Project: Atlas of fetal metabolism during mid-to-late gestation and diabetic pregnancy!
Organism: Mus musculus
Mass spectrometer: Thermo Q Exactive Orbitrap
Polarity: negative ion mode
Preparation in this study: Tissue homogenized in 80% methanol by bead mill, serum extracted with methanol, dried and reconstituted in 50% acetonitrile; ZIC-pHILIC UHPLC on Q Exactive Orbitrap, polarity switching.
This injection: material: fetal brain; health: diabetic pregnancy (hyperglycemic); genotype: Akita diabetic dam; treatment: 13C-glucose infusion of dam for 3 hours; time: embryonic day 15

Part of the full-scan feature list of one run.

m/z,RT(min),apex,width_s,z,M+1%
582.690,18.73,3.0e4,45,-,-
182.980,18.73,2.9e4,27,-,-
341.819,18.73,2.5e4,21,-,-
508.732,18.73,2.3e4,52,-,-
626.718,18.73,2.0e4,13,-,-
116.971,18.78,1.9e5,24,-,-
480.736,18.78,1.5e5,38,-,-
116.962,18.78,1.1e5,38,-,-
160.925,18.78,1.1e5,28,-,-
72.961,18.78,1.1e5,27,-,-
161.001,18.78,9.6e4,38,-,-
72.985,18.78,8.5e4,41,-,-
160.941,18.78,8.0e4,34,-,-
150.958,18.78,6.9e4,59,-,-
244.931,18.78,6.9e4,41,-,-
285.853,18.78,6.6e4,28,-,-
116.967,18.78,6.2e4,35,-,-
154.892,18.78,6.1e4,27,-,-
522.753,18.78,5.0e4,31,-,-
154.965,18.78,4.8e4,31,-,-
400.789,18.78,4.1e4,34,-,-
130.974,18.78,4.0e4,38,-,-
184.952,18.78,3.8e4,110,-,-
618.647,18.78,3.7e4,38,-,-
138.982,18.78,3.5e4,27,-,-
220.850,18.78,3.4e4,28,-,-
74.973,18.78,3.0e4,38,-,-
114.979,18.78,2.8e4,31,-,-
698.620,18.78,2.7e4,52,-,-
718.603,18.78,2.6e4,34,-,-
600.701,18.78,2.3e4,31,-,-
95.974,18.78,2.2e4,27,-,-
362.795,18.78,2.2e4,21,-,-
570.700,18.78,2.1e4,27,-,-
240.895,18.78,2.1e4,17,-,-
608.689,18.78,1.9e4,20,-,-
482.799,18.78,1.9e4,20,-,-
772.533,18.78,1.9e4,45,-,-
166.935,18.78,1.6e4,38,-,-
177.930,18.84,2.3e5,27,-,-
116.954,18.84,2.1e5,21,-,-
414.765,18.84,1.9e5,31,-,-
496.710,18.84,1.8e5,52,-,-
116.962,18.84,1.6e5,38,-,-
238.897,18.84,1.5e5,28,-,-
520.754,18.84,1.4e5,27,-,-
382.843,18.84,1.2e5,28,-,-
422.797,18.84,1.1e5,24,-,-
161.956,18.84,1.1e5,38,-,-
222.923,18.84,1.0e5,45,-,-
72.952,18.84,1.0e5,28,-,-
558.710,18.84,9.3e4,45,-,-
596.666,18.84,8.5e4,48,-,-
301.827,18.84,8.4e4,24,-,-
498.708,18.84,8.3e4,45,-,-
174.923,18.84,8.1e4,31,-,-
198.937,18.84,7.9e4,24,-,-
460.753,18.84,7.5e4,27,-,-
116.964,18.84,7.3e4,34,-,-
202.917,18.84,7.3e4,56,-,-
198.830,18.84,7.0e4,27,-,-
620.710,18.84,6.6e4,48,-,-
198.912,18.84,6.6e4,27,-,-
116.950,18.84,6.5e4,17,-,-
376.809,18.84,6.1e4,27,-,-
154.894,18.84,5.9e4,24,-,-
236.821,18.84,5.9e4,31,-,-
100.963,18.84,5.8e4,35,-,-
154.863,18.84,5.7e4,27,-,-
236.764,18.84,5.7e4,24,-,-
116.965,18.84,5.6e4,41,-,-
72.970,18.84,5.5e4,31,-,-
284.885,18.84,5.4e4,28,-,-
202.900,18.84,5.4e4,27,-,-
266.010,18.84,5.2e4,97,-,-
179.910,18.84,5.1e4,27,-,-
401.783,18.84,5.0e4,17,-,-
598.664,18.84,4.8e4,41,-,-
392.783,18.84,4.7e4,24,-,-
696.622,18.84,4.4e4,48,-,-
115.015,18.84,4.3e4,38,-,-
500.771,18.84,4.2e4,14,-,-
138.897,18.84,4.2e4,34,-,-
638.683,18.84,4.2e4,52,-,-
138.923,18.84,3.7e4,31,-,-
72.970,18.84,3.6e4,31,-,-
72.960,18.84,3.5e4,38,-,-
628.665,18.84,3.2e4,21,-,-
179.928,18.84,3.2e4,27,-,-
296.823,18.84,3.2e4,14,-,-
222.020,18.84,3.1e4,94,-,-
240.863,18.84,2.8e4,20,-,-
303.825,18.84,2.7e4,17,-,-
302.857,18.84,2.4e4,17,-,-
118.942,18.84,2.4e4,31,-,-
198.916,18.84,2.4e4,24,-,-
190.891,18.84,2.4e4,28,-,-
194.936,18.84,2.3e4,48,-,-
118.922,18.84,2.1e4,27,-,-
180.951,18.84,2.1e4,34,-,-
